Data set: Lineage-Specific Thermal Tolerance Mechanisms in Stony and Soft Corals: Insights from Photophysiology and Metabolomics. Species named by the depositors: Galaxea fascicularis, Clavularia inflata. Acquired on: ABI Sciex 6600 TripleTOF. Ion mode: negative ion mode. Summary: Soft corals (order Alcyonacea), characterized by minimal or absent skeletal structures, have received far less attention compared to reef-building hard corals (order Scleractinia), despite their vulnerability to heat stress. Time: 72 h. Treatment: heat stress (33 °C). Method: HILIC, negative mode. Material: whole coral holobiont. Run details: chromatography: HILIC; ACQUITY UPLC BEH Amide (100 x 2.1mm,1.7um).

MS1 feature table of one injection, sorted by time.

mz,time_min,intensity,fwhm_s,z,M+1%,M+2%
929.9165,5.98,9.9e3,7,-,-,-
730.0452,5.98,9.8e3,6,-,-,-
754.0067,5.98,9.7e3,6,-,-,-
869.4247,5.98,9.6e3,7,-,-,-
553.9905,5.98,8.0e3,9,-,-,-
941.9750,5.98,5.9e3,3,-,-,-
909.9223,5.99,3.2e4,9,1,29,-
692.9366,5.99,2.7e4,9,1,20,-
827.9176,5.99,2.7e4,9,-,-,-
681.4556,5.99,2.2e4,8,-,-,-
816.4374,5.99,1.9e4,8,-,-,-
780.9960,5.99,1.6e4,7,-,-,-
648.4713,5.99,1.5e4,7,-,-,-
320.0319,5.99,1.3e4,8,-,-,-
880.9053,5.99,1.1e4,6,-,-,-
975.8891,5.99,8.8e3,6,-,-,-
1015.8850,5.99,8.5e3,9,-,-,-
504.9691,5.99,7.5e3,4,-,-,-
918.0102,5.99,7.0e3,6,-,-,-
711.9939,5.99,6.1e3,6,-,-,-
447.0320,5.99,6.0e3,11,-,-,-
1023.9688,5.99,4.1e3,3,-,-,-
545.0103,5.99,3.3e3,6,-,-,-
823.9575,6.00,2.8e4,6,-,-,-
545.9716,6.00,1.6e4,8,-,-,-
921.9046,6.00,1.6e4,7,1,32,-
648.0441,6.00,1.5e4,6,-,-,-
710.9722,6.00,1.4e4,7,-,-,-
347.0191,6.00,1.1e4,9,-,-,-
905.9629,6.00,9.9e3,6,-,-,-
607.4694,6.00,7.9e3,8,-,-,-
628.9739,6.00,7.5e3,7,-,-,-
1045.4006,6.00,6.9e3,8,-,-,-
963.4093,6.00,6.2e3,6,-,-,-
1150.8819,6.00,5.9e3,4,-,-,-
804.4579,6.01,3.6e4,5,2,60,-
782.9525,6.01,3.2e4,7,-,-,-
1138.8897,6.01,3.2e4,6,1,41,-
1056.8904,6.01,2.8e4,9,-,-,-
857.4432,6.01,2.5e4,6,-,-,-
874.4816,6.01,2.3e4,5,2,59,-
1044.9105,6.01,2.1e4,6,-,-,-
876.9358,6.01,2.0e4,7,-,-,-
835.9366,6.01,2.0e4,7,-,-,-
1126.9141,6.01,1.9e4,6,-,-,-
910.4182,6.01,1.7e4,7,-,-,-
1115.4308,6.01,1.5e4,5,2,187,-
992.4275,6.01,1.5e4,7,2,84,-
1154.9268,6.01,1.5e4,5,-,-,-
968.4731,6.01,1.5e4,4,-,-,-
566.0406,6.01,1.4e4,6,-,-,-
1074.4292,6.01,1.4e4,6,2,94,-
689.4715,6.01,1.3e4,7,2,49,-
1033.4316,6.01,1.3e4,6,-,-,-
970.9245,6.01,1.3e4,7,-,-,-
701.4493,6.01,1.1e4,9,-,-,-
1050.4597,6.01,1.0e4,3,2,114,-
1197.4359,6.01,1.0e4,5,2,217,-
385.7980,6.01,1.0e4,7,-,-,-
534.9848,6.01,5.8e3,11,-,-,-
455.0119,6.01,5.3e3,5,-,-,-
327.9997,6.01,4.2e3,8,-,-,-
955.9858,6.02,3.4e4,4,2,61,-
722.4543,6.02,3.1e4,6,-,-,-
833.4818,6.02,2.8e4,5,-,-,-
1155.9275,6.02,2.6e4,4,-,-,-
770.9697,6.02,2.3e4,7,-,-,-
968.4646,6.02,2.3e4,6,2,73,-
775.4371,6.02,1.7e4,8,-,-,-
673.0223,6.02,1.7e4,7,-,-,-
1167.9106,6.02,1.7e4,6,-,-,-
958.9377,6.02,1.6e4,6,-,-,-
1062.4512,6.02,1.5e4,4,-,-,-
962.9023,6.02,1.5e4,7,-,-,-
1103.4482,6.02,1.3e4,4,-,-,-
1085.9057,6.02,1.3e4,6,1,75,-
1179.8894,6.02,1.3e4,6,-,-,-
484.0388,6.02,1.2e4,8,-,-,-
698.4953,6.02,1.1e4,4,2,128,-
864.9531,6.02,1.1e4,6,-,-,-
1009.4673,6.02,1.0e4,4,-,-,-
1045.4146,6.02,9.6e3,4,-,-,-
836.0128,6.02,9.2e3,6,-,-,-
1011.9495,6.02,9.1e3,3,-,-,-
1127.4021,6.02,9.0e3,4,-,-,-
549.2767,6.02,9.0e3,4,-,-,-
1156.9145,6.02,8.9e3,7,-,-,-
742.4552,6.02,8.7e3,8,-,-,-
811.9680,6.02,8.6e3,5,-,-,-
619.0146,6.02,8.3e3,4,-,-,-
1004.4125,6.02,7.7e3,5,-,-,-
222.3166,6.02,7.2e3,6,-,-,-
657.4948,6.02,6.1e3,6,-,-,-
1161.4917,6.02,6.0e3,4,-,-,-
291.0068,6.02,5.7e3,7,-,-,-
537.0130,6.02,5.7e3,6,-,-,-
812.0493,6.02,5.6e3,4,-,-,-
877.4357,6.02,5.4e3,6,-,-,-
1180.3816,6.02,5.1e3,4,-,-,-
732.9812,6.02,4.7e3,10,-,-,-
566.4680,6.02,4.2e3,7,-,-,-
573.1615,6.02,4.0e3,8,-,-,-
996.9840,6.03,3.4e4,4,-,-,-
1102.9514,6.03,3.0e4,4,1,26,-
1130.9595,6.03,3.0e4,6,1,104,-
886.4626,6.03,2.9e4,5,2,69,-
939.4463,6.03,2.7e4,5,-,-,-
898.4442,6.03,2.6e4,5,-,-,-
927.4628,6.03,2.6e4,4,-,-,-
1037.9771,6.03,2.5e4,4,-,-,-
915.4868,6.03,2.2e4,4,-,-,-
1026.0057,6.03,2.0e4,3,2,69,-
1119.9854,6.03,1.8e4,3,-,-,-
780.4961,6.03,1.7e4,4,-,-,-
1003.9049,6.03,1.7e4,7,1,41,-
1184.9527,6.03,1.6e4,4,-,-,-
1078.9864,6.03,1.6e4,4,2,68,-
1091.4632,6.03,1.5e4,4,-,-,-
304.0572,6.03,1.3e4,7,-,-,-
1038.4849,6.03,1.3e4,3,-,-,-
730.4689,6.03,1.2e4,7,-,-,-
1144.4559,6.03,1.2e4,4,-,-,-
1132.4718,6.03,1.0e4,4,-,-,-
1185.4490,6.03,9.0e3,5,-,-,-
1086.4103,6.03,8.1e3,5,2,120,-
783.4532,6.03,7.7e3,7,-,-,-
701.0192,6.03,7.5e3,4,-,-,-
771.4736,6.03,6.7e3,5,-,-,-
629.9899,6.03,6.2e3,10,-,-,-
824.4530,6.03,5.9e3,7,-,-,-
373.0096,6.03,5.8e3,6,-,-,-
1109.8828,6.03,5.3e3,6,-,-,-
1052.9242,6.03,5.2e3,7,-,-,-
492.0020,6.03,4.9e3,11,-,-,-
763.4584,6.04,3.3e4,6,-,-,-
845.4625,6.04,3.1e4,6,-,-,-
980.4467,6.04,2.5e4,6,-,-,-
628.4734,6.04,2.3e4,8,-,-,-
1143.9503,6.04,2.3e4,5,-,-,-
739.4977,6.04,2.0e4,4,-,-,-
1021.4464,6.04,2.0e4,4,-,-,-
821.5007,6.04,1.8e4,3,-,-,-
1160.9895,6.04,1.7e4,3,-,-,-
980.9449,6.04,1.3e4,6,-,-,-
917.9384,6.04,1.2e4,4,-,-,-
857.9438,6.04,1.2e4,6,-,-,-
891.0175,6.04,1.2e4,3,2,64,-
1024.9952,6.04,1.1e4,4,-,-,-
932.0229,6.04,1.1e4,3,-,-,-
587.4696,6.04,1.1e4,6,-,-,-
594.9885,6.04,1.1e4,7,-,-,-
952.9395,6.04,1.0e4,5,-,-,-
676.9865,6.04,8.4e3,5,-,-,-
467.5379,6.04,7.4e3,6,-,-,-
631.0167,6.04,7.3e3,5,-,-,-
836.9632,6.04,6.2e3,3,-,-,-
828.4318,6.04,6.1e3,6,-,-,-
140.5755,6.05,1.8e4,9,-,-,-
764.9610,6.05,1.5e4,9,-,-,-
1116.9374,6.05,1.0e4,5,-,-,-
907.0427,6.05,7.3e3,3,-,-,-
870.9235,6.05,5.8e3,9,-,-,-
826.9069,6.06,3.0e4,4,-,-,-
329.9858,6.06,2.2e4,12,1,30,-
555.0730,6.06,1.5e4,4,-,-,-
391.0694,6.06,1.5e4,3,-,-,-
637.0766,6.06,1.2e4,2,-,-,-
705.9155,6.06,8.5e3,2,-,-,-
743.0391,6.06,6.5e3,4,-,-,-
184.0582,6.06,6.3e3,2,-,-,-
410.0003,6.06,6.2e3,10,-,-,-
597.9666,6.06,5.0e3,2,-,-,-
659.0515,6.06,4.4e3,4,-,-,-
413.0513,6.07,2.6e4,4,-,-,-
744.9080,6.07,2.0e4,3,-,-,-
810.8785,6.07,1.8e4,2,-,-,-
662.9059,6.07,1.8e4,3,-,-,-
309.0670,6.07,1.5e4,3,-,-,-
599.9574,6.07,1.4e4,3,-,-,-
577.0554,6.07,1.3e4,2,-,-,-
451.9797,6.07,1.3e4,5,-,-,-
495.0532,6.07,1.2e4,4,-,-,-
661.0376,6.07,1.0e4,4,-,-,-
671.9306,6.07,9.6e3,3,-,-,-
683.0210,6.07,5.5e3,3,-,-,-
245.9984,6.07,3.6e3,2,-,-,-
568.9749,6.07,3.4e3,3,-,-,-
474.9376,6.08,3.5e4,3,1,13,-
540.9116,6.08,3.3e4,3,-,-,-
580.9016,6.08,2.2e4,2,-,-,-
728.8786,6.08,1.9e4,3,-,-,-
249.0456,6.08,1.8e4,4,-,-,-
646.8744,6.08,1.8e4,2,-,-,-
331.0487,6.08,1.7e4,4,-,-,-
601.0167,6.08,9.5e3,3,-,-,-
752.8390,6.08,8.0e3,2,-,-,-
768.8701,6.08,7.7e3,2,-,-,-
517.9515,6.08,7.7e3,2,-,-,-
579.0374,6.08,6.6e3,4,-,-,-
706.9816,6.08,5.3e3,2,-,-,-
